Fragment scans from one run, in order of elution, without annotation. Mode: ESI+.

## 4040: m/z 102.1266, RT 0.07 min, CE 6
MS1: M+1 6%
++++ (> 50 %): 102.127
+ (≤ 4 %): 100.076 100.112

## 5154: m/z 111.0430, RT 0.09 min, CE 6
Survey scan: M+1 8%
++++ (> 50 %): 111.043
+++ (15–50 %): 108.079
++ (4–15 %): 109.082 109.050
+ (≤ 4 %): 109.097 100.109

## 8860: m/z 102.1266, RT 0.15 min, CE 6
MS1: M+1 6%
++++ (> 50 %): 102.127
+ (≤ 4 %): 100.111

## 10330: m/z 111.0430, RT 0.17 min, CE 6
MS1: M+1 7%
++++ (> 50 %): 111.043
+++ (15–50 %): 108.079
++ (4–15 %): 109.050
+ (≤ 4 %): 109.083 106.066 107.073 109.104

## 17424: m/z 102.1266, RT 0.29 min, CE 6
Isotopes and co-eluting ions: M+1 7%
++++ (> 50 %): 102.126
+ (≤ 4 %): 100.081 100.109

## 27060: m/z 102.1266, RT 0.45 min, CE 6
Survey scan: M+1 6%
++++ (> 50 %): 102.127
+ (≤ 4 %): 100.074 100.111

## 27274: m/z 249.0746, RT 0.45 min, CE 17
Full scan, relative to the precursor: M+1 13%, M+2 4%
++++ (> 50 %): 242.283 142.158 124.086
+++ (15–50 %): 186.219 243.286 249.074 221.018
++ (4–15 %): 242.123 108.043 223.974 100.110 114.126 141.100 184.203 246.243 227.081 225.101 231.092 197.100 102.089 130.156 245.263 226.107 244.290 228.185 177.104

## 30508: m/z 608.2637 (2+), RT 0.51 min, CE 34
++++ (> 50 %): 195.063 174.090
+++ (15–50 %): 133.085 397.209 221.019 448.192 615.573 310.308
++ (4–15 %): 256.818 365.183 610.281 254.822 236.125 132.985 196.864 395.193 138.904 616.575 198.861 196.066 112.895 398.212 266.996 499.238 192.100 177.110 605.408 258.816 224.127 175.096 140.903 602.325 141.101 619.436 608.261 366.184

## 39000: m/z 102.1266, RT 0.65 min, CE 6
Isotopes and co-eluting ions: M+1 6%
++++ (> 50 %): 102.126
+ (≤ 4 %): 100.112

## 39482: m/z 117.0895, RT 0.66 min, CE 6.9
++++ (> 50 %): 114.090
+++ (15–50 %): 115.121
++ (4–15 %): 115.094 115.052 114.123 107.058

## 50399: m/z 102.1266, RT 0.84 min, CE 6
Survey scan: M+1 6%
++++ (> 50 %): 102.127
+ (≤ 4 %): 100.074 100.111

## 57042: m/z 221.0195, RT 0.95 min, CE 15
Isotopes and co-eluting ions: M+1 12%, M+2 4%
++++ (> 50 %): 217.168
+++ (15–50 %): 160.110 218.171
++ (4–15 %): 217.101 221.019 218.209 148.086 134.094 161.115 145.087 207.030 219.183 125.069 115.084 217.050 129.101 218.109 127.085 146.095 108.042 124.085

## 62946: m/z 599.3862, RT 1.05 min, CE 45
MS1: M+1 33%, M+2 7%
++++ (> 50 %): 195.064 174.090
++ (4–15 %): 397.209 236.125 365.183 192.100 196.066 175.093 448.193

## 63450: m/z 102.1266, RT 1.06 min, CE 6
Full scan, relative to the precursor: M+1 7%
++++ (> 50 %): 102.126
+ (≤ 4 %): 100.074

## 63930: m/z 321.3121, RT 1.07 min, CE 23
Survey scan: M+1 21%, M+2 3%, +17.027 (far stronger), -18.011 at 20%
++++ (> 50 %): 102.090
+++ (15–50 %): 123.115 216.121
++ (4–15 %): 115.037 316.210 159.063 128.105 103.093 176.091 109.064

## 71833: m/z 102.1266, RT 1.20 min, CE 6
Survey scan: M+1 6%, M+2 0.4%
++++ (> 50 %): 102.126
++ (4–15 %): 100.075
+ (≤ 4 %): 100.109 100.053

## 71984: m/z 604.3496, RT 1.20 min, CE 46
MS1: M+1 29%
++++ (> 50 %): 195.063 174.090
++ (4–15 %): 196.066 192.100 175.093 236.126 365.183 397.208

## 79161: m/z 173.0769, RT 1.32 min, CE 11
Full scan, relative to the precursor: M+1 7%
++++ (> 50 %): 173.077 126.090
+++ (15–50 %): 114.089
++ (4–15 %): 125.105 158.062 112.074 100.074 143.115 118.040 155.087 171.152 127.086 160.109
+ (≤ 4 %): 140.105 123.049 102.090 111.041 169.078

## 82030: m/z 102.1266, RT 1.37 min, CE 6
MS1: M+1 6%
++++ (> 50 %): 102.126
++ (4–15 %): 100.074
+ (≤ 4 %): 100.109

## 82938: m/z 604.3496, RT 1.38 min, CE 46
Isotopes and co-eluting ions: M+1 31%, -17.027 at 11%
++++ (> 50 %): 195.063 174.090
++ (4–15 %): 236.126 196.066 397.209 175.093 192.100 365.182 448.193 167.068

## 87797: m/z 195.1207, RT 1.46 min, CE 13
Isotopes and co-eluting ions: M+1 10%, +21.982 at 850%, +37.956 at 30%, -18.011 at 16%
++++ (> 50 %): 102.090
++ (4–15 %): 146.116 103.093 123.115

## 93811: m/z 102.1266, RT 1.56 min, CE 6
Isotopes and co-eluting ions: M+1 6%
++++ (> 50 %): 102.126
+ (≤ 4 %): 100.074 100.081 100.111

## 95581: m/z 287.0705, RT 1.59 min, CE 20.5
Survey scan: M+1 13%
++++ (> 50 %): 160.131
+++ (15–50 %): 142.121
++ (4–15 %): 161.134 279.134 102.090

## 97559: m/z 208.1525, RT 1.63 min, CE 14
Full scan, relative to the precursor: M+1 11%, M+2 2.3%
++++ (> 50 %): 202.178 102.090
+++ (15–50 %): 203.182
++ (4–15 %): 103.093 123.115 146.116 208.152

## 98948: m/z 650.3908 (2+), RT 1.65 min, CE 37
++++ (> 50 %): 133.084
+++ (15–50 %): 112.894 177.110 134.088
++ (4–15 %): 227.198 655.344 633.335 221.019 653.327 111.043 114.892 655.844 256.818 202.179 235.059 175.094 113.057 138.904 198.861 157.085 155.069 132.986 200.858 437.227 741.381 654.337 196.863 195.120 287.144 254.820 199.094 100.915 470.657 121.063 349.178 266.098

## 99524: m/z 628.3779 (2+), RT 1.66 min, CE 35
++++ (> 50 %): 195.063 174.090
+++ (15–50 %): 397.208 133.084
++ (4–15 %): 448.192 196.066 609.275 236.126 175.093 398.211 192.100 365.183 610.279 224.127 449.196

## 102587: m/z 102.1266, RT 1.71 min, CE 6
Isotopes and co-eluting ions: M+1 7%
++++ (> 50 %): 102.126
+ (≤ 4 %): 100.110 100.095 100.074

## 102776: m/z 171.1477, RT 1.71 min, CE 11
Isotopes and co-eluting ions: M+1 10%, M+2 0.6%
++++ (> 50 %): 112.074 158.062 171.148
++ (4–15 %): 113.076 129.100 159.063 160.056 124.075 108.041

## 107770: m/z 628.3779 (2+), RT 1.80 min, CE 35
++++ (> 50 %): 195.063 174.089
+++ (15–50 %): 133.084 397.207 196.066
++ (4–15 %): 609.273 365.181 448.193 175.093 192.100 236.126 177.109 610.278 398.210 131.071 111.042 235.057 336.156 224.126 611.824 221.020 615.575

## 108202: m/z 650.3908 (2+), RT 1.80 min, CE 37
++++ (> 50 %): 133.084
++ (4–15 %): 177.110 655.345 198.859 633.833 113.058 196.862 393.208 112.895 305.158 131.069 111.042 235.059 437.233 655.850 227.199 202.176 256.819 633.333 253.924 653.326 611.318 137.059 221.019 132.987 261.128 134.089 254.821 123.114 117.089 109.062 634.337 101.059 199.095 243.119 656.349

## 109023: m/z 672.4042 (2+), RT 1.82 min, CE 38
++++ (> 50 %): 133.085
+++ (15–50 %): 495.261 551.320 496.265 113.058 655.345 677.357
++ (4–15 %): 439.200 256.818 177.110 677.861 221.020 155.069 235.060 111.042 138.904 198.862 132.986 112.894 663.461 134.087 607.382 656.347 202.178 272.792 196.863 437.234 107.069 195.122 175.095 305.156 114.893 440.205 239.146 678.357 552.327

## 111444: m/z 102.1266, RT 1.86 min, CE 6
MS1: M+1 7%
++++ (> 50 %): 102.127
+ (≤ 4 %): 100.110 100.074

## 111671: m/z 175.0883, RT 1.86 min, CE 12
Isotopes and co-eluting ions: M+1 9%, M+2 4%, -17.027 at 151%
++++ (> 50 %): 158.062 112.074 171.147
++ (4–15 %): 175.088 159.065 113.076 160.057 172.166 129.101 172.152

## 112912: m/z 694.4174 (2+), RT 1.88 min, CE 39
++++ (> 50 %): 133.084
+++ (15–50 %): 235.058 685.429 111.042 177.110 221.019 132.985 686.432
++ (4–15 %): 155.068 198.861 112.894 117.089 677.359 699.878 131.069 138.904 261.128 699.374 677.860 196.862 134.087 305.154 114.892 700.379 123.118 109.097 349.178 481.260 140.902 240.036 248.899 134.067 495.264 137.057 677.447 243.120

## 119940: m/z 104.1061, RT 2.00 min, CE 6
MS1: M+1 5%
++++ (> 50 %): 104.106
++ (4–15 %): 102.126

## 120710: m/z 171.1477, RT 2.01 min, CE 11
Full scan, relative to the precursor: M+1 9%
++++ (> 50 %): 158.062
+++ (15–50 %): 112.075 171.147
++ (4–15 %): 159.065 160.057

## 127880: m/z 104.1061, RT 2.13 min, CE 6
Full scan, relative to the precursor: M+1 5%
++++ (> 50 %): 104.106
+ (≤ 4 %): 102.126

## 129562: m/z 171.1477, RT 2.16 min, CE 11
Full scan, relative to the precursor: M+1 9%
++++ (> 50 %): 158.062
++ (4–15 %): 112.074 171.148 160.058 159.065

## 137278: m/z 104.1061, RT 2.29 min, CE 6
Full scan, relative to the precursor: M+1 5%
++++ (> 50 %): 104.106
+ (≤ 4 %): 102.126

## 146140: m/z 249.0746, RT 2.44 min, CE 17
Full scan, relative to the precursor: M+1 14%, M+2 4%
++++ (> 50 %): 242.282 142.157
+++ (15–50 %): 124.086 186.219 223.975 104.105 221.019 243.285
++ (4–15 %): 249.074 100.111 184.203 225.098 143.161 128.141 148.086

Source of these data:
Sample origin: Homo sapiens
Mass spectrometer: Agilent 6550 QTOF
This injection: material: follicular fluid; method: HILIC positive mode; clinical group: unexplained infertility; fertility status: UI; sample source: Follicular fluid
Project: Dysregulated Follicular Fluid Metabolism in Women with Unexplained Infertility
